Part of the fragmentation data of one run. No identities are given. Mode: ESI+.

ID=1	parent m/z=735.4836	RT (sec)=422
mz,int
205.0296,4
233.1818,5
236.9526,3
348.0570,3
358.1890,4
387.2346,4
406.1426,3
482.7537,3
539.9283,4
544.3879,5
546.3939,4
732.5530,4
733.4617,15
735.4855,100
END

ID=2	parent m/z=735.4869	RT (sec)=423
mz,int
115.0342,3
164.9190,3
191.1511,3
358.1430,4
359.0137,6
371.0957,4
431.3924,4
482.0781,4
487.1951,4
557.2597,3
573.3729,3
733.4674,5
733.5084,3
735.4833,100
END

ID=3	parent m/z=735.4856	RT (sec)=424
mz,int
116.0898,3
147.1164,2
231.0374,2
251.9860,2
277.1213,2
362.2312,2
408.8709,3
503.2002,2
565.2039,2
637.2993,2
731.8957,2
732.4720,2
733.4616,4
735.4868,100
END

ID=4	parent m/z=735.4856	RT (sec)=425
mz,int
97.0666,4
206.8403,3
313.2038,3
391.0311,3
491.1776,3
503.1513,4
556.3647,3
629.7625,3
659.1952,3
663.4273,3
676.0906,3
733.2191,3
733.4704,4
735.4849,100
END

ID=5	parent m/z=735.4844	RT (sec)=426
mz,int
169.1010,5
173.0954,4
173.1309,6
199.9078,8
339.2589,5
422.9524,8
442.0974,7
447.0151,5
501.3060,5
515.3279,5
575.2759,5
601.7142,8
653.2083,5
735.4841,100
END

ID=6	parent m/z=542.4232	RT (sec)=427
mz,int
115.0685,36
117.0907,64
151.0043,37
175.1316,93
176.1412,37
184.9873,31
349.2436,28
430.2195,40
447.2168,27
496.6578,28
516.9791,31
518.4834,33
519.2729,47
542.4261,100
END

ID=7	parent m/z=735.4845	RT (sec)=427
mz,int
160.0071,5
211.0569,5
270.9841,8
319.2627,6
323.0603,5
349.0239,5
366.1710,5
445.2878,6
475.2975,6
493.2615,5
529.1816,6
547.0963,6
650.4962,7
735.4849,100
END

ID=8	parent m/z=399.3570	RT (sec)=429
mz,int
239.2388,8
241.2426,7
285.1881,6
296.2941,100
297.2935,30
297.3427,6
297.3673,5
357.1538,5
379.3085,7
397.2503,13
399.3579,47
END

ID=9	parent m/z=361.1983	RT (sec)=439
mz,int
152.9623,10
189.0943,13
201.9768,12
207.1627,14
260.1196,11
275.1996,10
294.9374,10
305.1396,16
317.0339,10
331.2095,11
335.1127,11
338.0354,10
345.0382,13
361.1980,100
END

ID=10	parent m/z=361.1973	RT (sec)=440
mz,int
123.1175,8
125.0943,8
163.0752,7
174.9903,7
239.1030,8
264.9177,8
298.2505,7
302.1034,7
311.9763,8
320.0860,7
320.1299,6
341.2194,7
349.3009,8
361.2007,100
END

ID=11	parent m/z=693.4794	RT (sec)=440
mz,int
97.0996,6
180.9597,5
187.1287,6
335.1806,4
349.9859,4
358.1390,4
445.1736,4
458.0627,4
632.5284,4
647.3407,5
657.3350,4
669.3053,5
691.4706,17
693.4787,100
END

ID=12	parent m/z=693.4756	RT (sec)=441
mz,int
147.1165,5
168.0896,6
285.8422,7
350.2718,5
501.4713,7
502.2119,5
520.5564,5
526.5210,8
544.5717,7
613.1331,6
628.5131,6
648.1781,5
691.4616,12
693.4771,100
END

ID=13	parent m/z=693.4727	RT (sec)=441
mz,int
133.0993,4
168.0823,4
232.1286,4
309.0299,4
313.2040,5
371.1603,4
455.0764,5
456.1890,4
563.9018,4
652.2788,5
685.4252,4
689.5507,5
691.4654,15
693.4755,100
END

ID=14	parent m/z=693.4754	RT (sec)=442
mz,int
400.8451,6
424.2586,6
467.0541,6
514.0216,5
532.9590,6
552.5266,5
559.4564,8
576.0336,6
586.6429,5
621.0379,5
689.4068,6
691.0793,6
691.4711,12
693.4786,100
END

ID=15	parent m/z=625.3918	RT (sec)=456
mz,int
86.0597,3
87.0757,4
196.0567,3
234.1927,2
241.9479,2
261.0906,4
367.8911,3
494.2174,3
503.1613,4
553.2897,4
569.3342,3
582.2640,4
622.4401,7
625.3915,100
END

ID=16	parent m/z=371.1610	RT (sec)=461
mz,int
106.0829,6
156.0959,9
188.0997,8
189.9725,5
307.3242,8
320.2486,5
323.0835,12
323.8870,8
324.3258,8
327.2066,6
328.1910,7
335.2748,5
362.2269,5
371.1594,100
END

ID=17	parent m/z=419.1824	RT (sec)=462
mz,int
117.0914,9
137.1064,5
171.1264,5
175.1297,21
185.0148,7
185.0965,3
233.1732,7
241.9361,4
322.0294,4
329.0917,4
346.2144,7
372.1072,6
409.1135,4
419.1807,100
END

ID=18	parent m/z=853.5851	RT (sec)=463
mz,int
196.9370,2
366.2881,3
389.8087,3
390.1966,4
403.9081,3
419.9958,4
549.2548,3
563.3685,3
807.2869,3
808.0042,7
809.3433,3
810.0034,6
849.6302,8
853.5816,100
END

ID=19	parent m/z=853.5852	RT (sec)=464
mz,int
175.1371,3
246.9080,4
309.1507,6
380.9344,3
437.1938,4
501.9211,4
559.7682,4
583.8803,5
590.0016,3
621.3248,3
793.2715,4
808.0062,10
831.6213,3
853.5802,100
END

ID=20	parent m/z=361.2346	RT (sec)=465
mz,int
108.0491,8
121.9877,10
138.0649,14
169.0550,11
174.0690,14
184.8788,5
247.1994,5
263.1274,10
332.6966,11
347.1551,6
359.2719,8
361.2300,100
END

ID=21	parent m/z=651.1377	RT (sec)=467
mz,int
93.0406,15
133.1091,15
155.9563,12
175.1355,11
211.9723,13
230.0137,19
261.9729,16
265.9619,12
279.9838,31
372.0381,100
386.2227,15
465.0232,18
546.0994,13
590.3698,13
END

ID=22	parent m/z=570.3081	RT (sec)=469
mz,int
89.0557,14
105.0686,53
177.0544,12
295.1478,15
315.1759,12
317.0682,19
333.2388,12
364.9808,13
397.0786,17
478.9557,14
479.2945,12
500.2371,13
568.3370,14
570.3066,100
END

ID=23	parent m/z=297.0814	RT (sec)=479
mz,int
123.0819,52
131.9248,41
137.9616,41
165.1662,57
192.9825,87
193.0115,54
225.0556,46
248.9797,83
265.0198,63
266.9970,54
281.0425,100
282.0466,78
283.0347,93
285.0307,46
END

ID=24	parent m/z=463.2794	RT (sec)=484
mz,int
81.0316,13
83.0817,10
155.0062,17
164.1492,11
182.9694,15
183.0406,11
295.0156,21
337.2696,93
338.2741,15
433.2035,21
451.1859,17
451.2207,23
460.2547,12
463.2745,100
END

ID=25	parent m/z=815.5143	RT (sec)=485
mz,int
177.1098,4
229.1314,3
347.1676,4
377.1923,3
432.2830,4
523.2455,4
552.3042,4
569.1641,4
592.3620,4
729.3979,7
767.6935,3
811.5567,7
813.5750,5
815.5085,100
END

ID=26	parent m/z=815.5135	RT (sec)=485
mz,int
202.0782,3
203.1499,3
276.8834,3
301.0195,3
304.1592,2
424.2262,3
471.7558,3
729.3708,6
729.4208,6
730.4075,4
743.2394,3
743.3950,2
811.5591,4
815.5124,100
END

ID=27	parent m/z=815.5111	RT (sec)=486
mz,int
89.0588,3
133.0858,3
178.1157,2
188.0652,2
216.1000,2
233.0021,2
287.1375,2
502.2262,2
523.2883,3
551.2987,2
729.4094,5
811.5433,5
812.5693,2
815.5129,100
END

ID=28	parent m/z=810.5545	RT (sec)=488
mz,int
89.0579,45
193.1230,45
227.0079,40
227.1235,45
232.0968,45
291.2246,85
323.1716,38
333.2404,38
380.9991,43
417.1781,38
497.0761,37
793.5430,58
807.5507,100
808.5519,40
END

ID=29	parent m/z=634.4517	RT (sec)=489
mz,int
89.0573,43
133.0859,51
135.0829,19
161.0960,29
165.0849,25
177.1125,49
247.2065,48
291.2314,46
336.2534,26
415.2026,21
553.2850,19
617.3927,39
617.4291,41
634.4440,100
END

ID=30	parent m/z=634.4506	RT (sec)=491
mz,int
89.0614,45
121.0638,16
133.0876,52
199.0955,21
221.1376,14
247.2083,50
271.1573,15
291.2307,25
320.9350,13
335.2506,13
491.2841,14
617.4302,59
618.4296,26
634.4595,100
END

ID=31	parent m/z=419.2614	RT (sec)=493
mz,int
98.9825,23
155.0086,86
157.0860,27
183.0373,100
213.1642,27
218.0334,18
229.8611,22
281.1722,24
316.2256,22
326.0304,29
375.8477,18
377.1595,24
393.2051,27
397.1681,19
END

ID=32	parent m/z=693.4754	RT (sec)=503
mz,int
133.0832,4
190.9160,4
220.1447,4
227.1201,4
261.1420,5
291.1967,5
383.1965,4
407.1676,4
419.0351,3
525.1726,4
591.2761,4
591.3304,3
690.5129,7
693.4776,100
END

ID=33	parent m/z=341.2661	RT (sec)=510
mz,int
117.0699,10
339.2058,11
341.2670,100
END

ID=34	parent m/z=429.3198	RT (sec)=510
mz,int
273.1318,12
285.1132,6
298.0213,15
342.1225,11
347.4081,11
389.1801,8
427.2124,6
429.3152,100
END

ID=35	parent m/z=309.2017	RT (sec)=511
mz,int
98.9780,7
161.1343,7
162.0629,7
193.0985,9
237.8957,8
247.1151,7
248.0957,7
251.9501,7
273.0916,7
274.1257,8
284.0511,10
284.3299,7
287.1926,7
309.2020,100
END

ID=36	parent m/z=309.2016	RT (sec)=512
mz,int
111.0400,7
149.0267,7
188.1159,5
189.1342,6
207.1049,6
221.1499,5
224.0706,6
227.9405,5
243.0825,6
283.2628,5
284.3300,6
291.1758,12
307.2118,7
309.2018,100
END

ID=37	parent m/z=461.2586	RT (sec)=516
mz,int
109.0597,7
120.9807,12
169.1244,12
183.0181,9
187.1431,9
211.1055,10
216.1113,8
226.0375,8
237.1072,12
256.9713,9
313.2666,14
347.9222,10
353.2754,7
461.2585,100
END

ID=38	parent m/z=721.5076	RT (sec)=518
mz,int
168.1083,4
175.1568,4
237.1052,3
283.1713,3
385.2181,3
403.9524,3
439.2323,3
499.3999,4
545.3738,3
557.2227,5
575.0446,3
637.8673,3
719.4902,3
721.5110,100
END

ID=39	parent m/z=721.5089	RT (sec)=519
mz,int
149.1318,4
175.1290,5
210.1103,4
244.0980,3
263.1621,5
283.1530,4
293.0578,4
315.1900,5
436.1863,5
603.7266,5
624.8662,4
677.9882,4
719.4830,6
721.5061,100
END

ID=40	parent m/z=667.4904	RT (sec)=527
mz,int
105.0670,25
171.0568,11
179.0637,10
345.2366,100
346.2419,22
434.2002,14
443.2544,10
475.2105,11
552.3312,9
565.9660,13
580.2602,12
595.3135,12
598.3343,10
664.4480,9
END

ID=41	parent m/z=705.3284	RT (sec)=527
mz,int
147.0399,10
275.1098,9
387.4695,11
419.2138,10
433.2161,14
447.2089,9
448.2226,12
448.8830,12
476.2144,11
535.2311,9
536.2343,10
608.2668,100
609.2700,32
610.2487,9
END

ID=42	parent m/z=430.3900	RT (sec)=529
mz,int
204.1409,3
244.0297,4
308.1392,3
311.2931,66
312.2980,21
313.3088,3
337.2131,5
345.2589,4
360.8079,3
413.2556,5
426.2265,3
427.1238,3
428.3114,7
430.3936,100
END

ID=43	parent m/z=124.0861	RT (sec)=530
mz,int
117.9811,9
124.0853,100
END

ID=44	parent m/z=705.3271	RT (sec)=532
mz,int
211.1137,9
427.1761,10
448.2158,12
461.1976,9
475.2130,20
502.5729,10
531.2662,23
535.2347,20
536.2399,26
555.2446,12
593.2435,11
608.2582,100
609.2709,35
610.2618,17
END

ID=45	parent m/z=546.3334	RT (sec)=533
mz,int
263.0454,70
294.2304,10
319.1070,42
320.1197,14
323.1613,10
375.1700,100
375.2189,10
431.2394,39
432.2420,26
487.3014,90
487.3742,10
488.3005,27
509.2769,27
510.2741,9
END

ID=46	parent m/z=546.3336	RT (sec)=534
mz,int
258.9323,10
263.0407,23
294.9215,13
319.1045,41
375.1704,100
376.1740,16
383.2765,10
431.2335,40
432.2373,25
433.2296,10
487.2911,79
488.3004,15
506.3244,10
509.2863,36
END

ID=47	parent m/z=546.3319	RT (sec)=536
mz,int
196.9101,8
235.9682,9
263.0447,21
319.1091,24
351.7560,8
355.1782,8
375.1780,83
376.1751,17
431.2318,38
432.2401,11
487.3028,100
488.3008,41
499.0627,12
509.2739,15
END

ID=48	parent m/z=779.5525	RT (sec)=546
mz,int
155.1067,5
171.0134,5
235.8775,6
288.9785,3
317.9386,5
410.3163,3
467.9863,4
610.1641,4
630.9620,3
645.3151,3
665.0930,3
775.5984,5
776.5466,3
779.5489,100
END

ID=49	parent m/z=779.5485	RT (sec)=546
mz,int
226.0146,6
331.2480,6
490.3116,4
507.8893,4
511.9461,4
537.2706,4
551.6348,5
564.0250,6
667.0808,5
688.1915,4
721.4926,5
758.5576,4
772.6791,7
779.5506,100
END

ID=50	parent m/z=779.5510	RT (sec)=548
mz,int
124.0870,6
203.0918,6
277.0284,7
452.1918,10
484.8897,7
561.9236,5
563.1577,7
606.0106,7
627.2683,9
650.3705,11
763.8370,6
776.4177,8
776.4977,5
779.5493,100
END

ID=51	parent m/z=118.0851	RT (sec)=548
mz,int
94.9405,7
118.0849,100
END

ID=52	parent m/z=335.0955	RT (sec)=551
mz,int
93.0690,10
168.9997,7
185.0246,5
187.0635,6
225.0649,9
228.0432,4
288.9084,7
335.0934,100
END

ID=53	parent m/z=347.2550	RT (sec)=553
mz,int
112.0193,14
176.9615,10
215.1404,9
220.0140,9
291.2663,5
313.2194,9
345.0618,7
347.2531,100
END

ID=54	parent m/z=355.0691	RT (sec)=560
mz,int
91.0579,8
109.0627,11
123.1203,8
125.1293,9
131.0928,12
150.1068,19
266.9959,8
267.9990,7
285.0051,41
286.0052,20
303.0270,6
332.7128,12
353.2723,28
355.0699,100
END

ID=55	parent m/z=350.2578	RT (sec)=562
mz,int
84.0147,8
112.0231,8
128.1485,7
130.9983,10
223.0491,6
231.1425,8
231.1598,8
240.2417,8
296.2013,8
313.2018,12
313.2656,11
314.2387,8
331.2190,24
350.2536,100
END

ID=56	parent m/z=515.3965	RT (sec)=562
mz,int
112.0263,6
130.9978,4
223.0525,4
231.1420,7
240.1438,7
295.1949,5
313.2086,10
331.2155,15
350.2578,100
350.7587,59
351.2590,27
352.7509,7
387.2443,5
515.4037,7
END

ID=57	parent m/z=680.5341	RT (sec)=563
mz,int
331.2149,3
350.2582,11
350.7571,4
353.2654,100
354.2689,14
515.3953,4
END

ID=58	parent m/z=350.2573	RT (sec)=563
mz,int
85.0995,12
95.0839,15
109.0951,7
121.0318,8
123.1153,8
130.9991,20
223.0549,7
239.2372,43
240.1415,7
295.1912,8
313.1997,26
313.2726,100
331.2090,33
350.2560,71
END

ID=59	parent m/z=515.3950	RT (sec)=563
mz,int
112.0267,7
149.0133,4
223.0460,6
231.1427,15
232.1439,4
313.2086,7
331.2140,8
350.2568,100
350.7563,45
351.2582,10
352.2505,4
359.2683,4
387.2398,9
515.3984,3
END

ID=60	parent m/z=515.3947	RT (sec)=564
mz,int
112.0275,8
149.0096,4
223.0508,13
231.1418,7
295.1857,4
295.2092,5
313.2061,9
331.2138,10
350.2581,100
350.7588,57
351.2601,11
387.2367,7
405.2549,6
406.2628,4
END

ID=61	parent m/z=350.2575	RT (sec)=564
mz,int
109.1000,9
112.0256,9
121.0397,6
131.0027,15
149.0090,13
223.0451,9
239.2336,19
313.2738,27
314.2007,9
314.2693,7
331.2127,32
331.2903,11
332.2192,10
350.2576,100
END

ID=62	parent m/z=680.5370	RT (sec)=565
mz,int
231.1421,6
331.2101,3
350.2577,18
350.7581,5
353.2654,100
354.2700,15
END

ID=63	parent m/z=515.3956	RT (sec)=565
mz,int
112.0250,7
223.0455,10
224.0519,9
231.1409,29
313.2013,14
313.2693,9
314.2202,8
331.2199,19
350.2546,100
350.7560,31
352.7528,14
371.7702,7
387.2456,10
515.3914,9
END

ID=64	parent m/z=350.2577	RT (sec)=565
mz,int
84.0132,10
112.0255,21
123.1139,8
149.0198,8
223.0439,14
231.1481,14
231.2772,8
239.2337,19
313.2034,27
313.2691,16
314.2050,18
331.2202,21
332.2099,10
350.2552,100
END

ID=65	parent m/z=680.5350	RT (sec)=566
mz,int
80.9466,4
283.0693,3
296.1853,5
320.7764,4
331.2148,6
333.0998,4
348.1328,4
350.2602,15
351.2993,4
353.2623,100
354.2711,16
515.3918,7
533.4166,4
677.4772,6
END

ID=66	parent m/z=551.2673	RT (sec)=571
mz,int
197.1043,8
379.1846,7
392.1941,10
407.2170,9
421.1949,7
445.1951,10
460.2221,21
463.2137,15
464.2038,7
477.2461,10
507.2372,11
533.2517,27
534.2634,19
551.2617,100
END

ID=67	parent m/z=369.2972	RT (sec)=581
mz,int
77.0018,9
189.1543,9
223.0578,5
225.0415,18
226.0387,8
227.0293,5
250.8445,6
256.9195,4
301.0969,5
367.1973,5
369.2962,100
END

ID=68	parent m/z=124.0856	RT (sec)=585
mz,int
83.0599,8
124.0835,100
END

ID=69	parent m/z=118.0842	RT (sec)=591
mz,int
76.9324,8
91.8705,6
92.9492,9
118.0861,100
END

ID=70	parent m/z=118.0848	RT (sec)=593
mz,int
94.9421,6
104.9392,5
112.9528,8
118.0848,100
END

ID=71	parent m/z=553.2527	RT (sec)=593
mz,int
95.0097,10
177.1115,19
181.9632,6
268.0500,8
281.1407,7
326.8530,6
424.8779,7
447.2272,5
479.2532,10
511.8150,9
513.2761,25
550.8820,6
551.2635,8
553.2521,100
END

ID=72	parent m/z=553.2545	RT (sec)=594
mz,int
249.1387,8
347.2178,8
362.8593,7
364.2732,7
467.8155,8
489.7940,8
509.3573,9
513.2657,8
513.2953,8
522.7564,7
536.6751,11
540.5020,9
551.2546,10
553.2524,100
END

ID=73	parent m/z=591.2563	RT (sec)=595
mz,int
145.0225,13
376.0237,8
415.1980,9
420.2225,10
430.2109,12
444.2321,8
460.2056,9
474.2450,9
477.1884,10
486.2378,9
487.2457,33
489.2544,11
515.2390,10
591.2644,100
END

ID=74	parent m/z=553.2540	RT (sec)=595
mz,int
133.1034,7
242.8450,9
278.8257,9
309.1237,14
341.2026,5
465.1674,8
498.4825,12
513.2802,27
533.3822,8
551.2765,6
551.6187,7
553.2527,100
END

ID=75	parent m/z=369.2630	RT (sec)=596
mz,int
81.0374,11
116.9261,12
126.0273,16
127.0295,14
137.0571,13
139.0754,13
151.0691,12
167.1109,21
211.1523,11
215.9831,13
224.8914,15
233.1233,13
281.1669,12
367.2841,100
END

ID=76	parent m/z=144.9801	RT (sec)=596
mz,int
84.9595,8
85.0357,6
121.9656,100
123.9637,7
131.9573,10
144.9792,16
END

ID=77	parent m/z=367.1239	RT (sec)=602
mz,int
191.1497,13
266.0195,11
281.0466,18
283.0514,20
284.0198,13
299.0570,100
300.0379,13
300.0623,15
301.0557,41
303.0147,14
321.9278,10
345.2390,10
351.0967,14
365.1313,10
END

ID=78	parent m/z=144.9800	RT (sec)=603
mz,int
84.9590,8
85.0373,18
103.9519,5
109.0986,7
121.9353,8
121.9643,100
122.0551,6
123.9652,11
124.0045,4
129.0237,4
131.9609,13
144.9804,60
END

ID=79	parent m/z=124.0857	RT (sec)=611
mz,int
123.0899,19
123.9621,19
124.0852,100
END

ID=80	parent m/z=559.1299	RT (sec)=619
mz,int
209.0035,6
218.9755,5
223.0537,4
224.0639,6
225.0584,4
247.1107,5
301.0576,4
356.0791,7
357.0469,6
373.0965,5
373.2729,5
516.1718,5
557.3192,4
559.1327,100
END

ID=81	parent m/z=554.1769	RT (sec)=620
mz,int
207.0290,15
223.0631,67
225.0434,100
267.0002,31
281.0512,18
283.0321,13
285.0080,50
297.0811,27
299.0600,55
355.0692,40
356.0681,25
371.1020,90
372.1017,46
373.0962,31
END

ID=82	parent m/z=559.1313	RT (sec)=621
mz,int
223.0638,2
225.0613,3
297.0820,1
299.0829,1
301.0568,3
356.0695,1
357.0670,3
358.0669,1
371.1009,2
372.1081,2
373.0980,6
374.0992,2
375.0948,1
559.1312,100
END

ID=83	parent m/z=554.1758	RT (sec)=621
mz,int
207.0311,17
223.0632,70
225.0428,62
226.0414,22
266.9979,30
281.0490,20
285.0102,36
299.0613,43
355.0706,44
356.0617,20
357.0693,25
371.1002,100
372.0985,34
373.0957,22
END

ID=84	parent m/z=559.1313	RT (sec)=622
mz,int
180.0107,1
223.0664,2
224.0705,2
225.0632,2
287.0098,2
299.0617,1
301.0601,2
355.0666,1
357.0781,2
358.0614,1
371.1075,2
373.1009,2
374.1038,2
559.1324,100
END

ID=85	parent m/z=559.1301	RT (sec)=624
mz,int
121.0624,5
193.1276,6
201.0491,5
215.0081,7
271.0009,7
273.1864,11
299.0559,5
331.2993,6
371.1016,5
374.0823,5
415.1493,7
448.6520,5
458.2941,5
559.1312,100
END

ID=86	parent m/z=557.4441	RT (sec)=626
mz,int
112.0273,7
134.9984,11
193.0868,7
227.0429,6
245.1581,8
323.2245,12
341.2330,17
359.2473,15
371.0907,7
378.2883,100
378.7895,64
379.2978,13
398.8080,9
415.2646,8
END

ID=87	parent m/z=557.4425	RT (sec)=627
mz,int
85.1061,18
112.0245,27
132.9912,14
180.0769,12
224.0682,15
245.1591,48
341.2393,14
359.2477,27
372.0974,13
378.2891,74
378.7883,100
379.2865,32
415.2701,16
557.4429,18
END

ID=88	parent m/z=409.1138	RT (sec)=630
mz,int
123.1148,3
136.0741,3
157.9864,5
159.0276,6
180.9951,4
195.0617,6
225.0580,6
227.0637,5
335.2059,4
378.2942,5
378.7790,7
405.2109,4
409.1142,100
END

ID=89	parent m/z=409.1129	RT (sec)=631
mz,int
121.0618,3
237.9758,3
279.9747,2
286.0218,3
299.1447,3
310.9350,2
372.1421,1
409.1136,100
END

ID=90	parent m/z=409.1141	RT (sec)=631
mz,int
151.0182,7
153.9901,10
231.0384,11
299.1147,8
409.1121,100
END

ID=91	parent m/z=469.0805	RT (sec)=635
mz,int
81.0257,10
112.0275,12
193.0727,10
223.0677,10
224.0011,10
224.0780,13
225.0424,8
225.0701,10
340.7184,8
431.0140,7
431.0809,12
457.7763,15
466.8281,15
469.0768,100
END

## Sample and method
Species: Citrus sinensis
MS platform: maXis 4G
Run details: material: leaf; strain: Valencia orange; extract: ethanol
Data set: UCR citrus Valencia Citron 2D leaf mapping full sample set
